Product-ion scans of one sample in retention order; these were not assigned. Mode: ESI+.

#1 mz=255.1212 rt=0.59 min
255.1204   100 / 89.0596   10 / 165.0888   9 / 215.0585   8 / 95.0854   8 / 237.0735   7 / 239.1485   7 / 69.0700   7 / 70.0651   7 / 237.1096   7 / 81.0698   7 / 57.0702   7 / 187.0045   6 / 99.0439   6 / 83.0855   6 / 133.0858   6 / 121.1013   6 / 109.0649   6

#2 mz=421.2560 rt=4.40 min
421.2610   100 / 125.0960   3 / 305.1364   3 / 99.0441   2 / 403.2531   2 / 123.0416   2 / 137.0598   2 / 123.0802   2 / 227.1270   2 / 167.0701   2 / 109.0647   2 / 387.2013   2 / 107.0856   2 / 95.0854   2 / 93.0699   2 / 95.0491   2 / 81.0700   1 / 403.1992   1

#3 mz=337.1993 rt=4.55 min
337.1978   100 / 319.1888   6 / 107.0855   3 / 95.0855   3 / 109.0648   3 / 93.0699   3 / 81.0699   3 / 125.0961   3 / 99.0439   3 / 123.0805   3 / 121.1012   3 / 149.0960   3 / 301.1793   3 / 250.1438   2 / 95.0491   2 / 153.0909   2 / 109.1013   2 / 135.0803   2

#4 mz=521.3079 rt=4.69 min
521.3057   100 / 125.0960   5 / 463.3085   4 / 503.3289   4 / 107.0854   4 / 137.0598   3 / 123.0804   3 / 95.0854   3 / 365.2302   3 / 109.1013   3 / 109.0647   3 / 59.0494   3 / 143.1064   3 / 227.1267   2 / 99.0441   2 / 149.0959   2 / 93.0698   2 / 95.0490   2

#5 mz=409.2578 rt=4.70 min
409.2570   100 / 99.0440   22 / 335.2184   17 / 125.0960   17 / 107.0855   14 / 123.0436   13 / 109.0647   11 / 223.1322   11 / 123.0804   11 / 95.0855   10 / 391.2522   10 / 127.1116   10 / 205.1221   10 / 95.0490   10 / 93.0699   10 / 71.0492   10 / 85.0648   9 / 137.0962   9

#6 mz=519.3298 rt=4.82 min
519.3258   100 / 501.3169   6 / 251.1252   5 / 461.2859   5 / 403.2089   5 / 125.0960   4 / 107.0855   4 / 137.0597   4 / 99.0439   3 / 59.0494   3 / 363.2141   3 / 109.0648   3 / 109.1012   3 / 123.0804   2 / 93.0698   2 / 149.0962   2 / 83.0491   2 / 143.1066   2

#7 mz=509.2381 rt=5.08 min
509.2368   100 / 125.0960   12 / 435.2731   11 / 99.0440   10 / 107.0855   8 / 95.0855   7 / 109.0648   6 / 93.0699   6 / 121.1009   6 / 123.0804   6 / 109.1013   6 / 81.0698   6 / 71.0492   6 / 59.0494   6 / 149.0960   5 / 127.1116   5 / 83.0491   5 / 111.0805   5

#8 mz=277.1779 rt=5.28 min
277.1776   100 / 107.0855   11 / 121.1010   11 / 93.0699   10 / 95.0855   9 / 125.0960   9 / 133.1012   8 / 81.0699   8 / 149.1323   8 / 109.1012   8 / 135.1168   7 / 99.0440   7 / 119.0854   7 / 123.0804   6 / 147.1168   6 / 109.0648   6 / 259.2063   5 / 259.1696   5

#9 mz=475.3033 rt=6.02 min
107.0855   100 / 109.1010   90 / 125.0959   80 / 95.0855   73 / 93.0698   68 / 127.1115   64 / 121.1011   62 / 81.0699   61 / 314.2682   58 / 266.2479   49 / 71.0492   49 / 147.1167   48 / 149.0595   48 / 60.0446   47 / 149.0962   44 / 119.0855   43 / 133.1010   43 / 145.1009   42

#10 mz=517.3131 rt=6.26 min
517.3118   100 / 93.0698   9 / 125.0960   8 / 107.0855   7 / 95.0854   6 / 81.0698   6 / 109.1012   6 / 111.0805   6 / 301.1775   5 / 83.0855   5 / 123.0804   4 / 121.1009   4 / 119.0853   4 / 109.0647   4 / 499.2996   4 / 275.1257   4 / 291.1571   4 / 149.0964   4

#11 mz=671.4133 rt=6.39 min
107.0855   100 / 95.0854   95 / 125.0959   92 / 313.2733   78 / 109.1011   78 / 81.0698   77 / 227.1264   74 / 121.1010   68 / 93.0698   64 / 465.2981   56 / 509.3252   53 / 97.1012   53 / 83.0854   52 / 119.0854   49 / 149.0960   49 / 483.3113   46 / 163.1115   46 / 189.1119   45

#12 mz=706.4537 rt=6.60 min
107.0855   100 / 465.2987   86 / 125.0959   85 / 227.1266   79 / 109.1011   77 / 189.1122   75 / 483.3091   66 / 95.0855   61 / 83.0854   53 / 93.0699   52 / 81.0698   52 / 257.1534   50 / 121.1011   49 / 97.1011   49 / 139.0753   47 / 149.0959   46 / 163.1116   44 / 119.0854   42

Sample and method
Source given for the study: built environment
MS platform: Q Exactive
Extract: 50% ethanol
Method: C18 positive ESI Q Exactive Plus
Project: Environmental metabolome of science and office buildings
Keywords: built environment
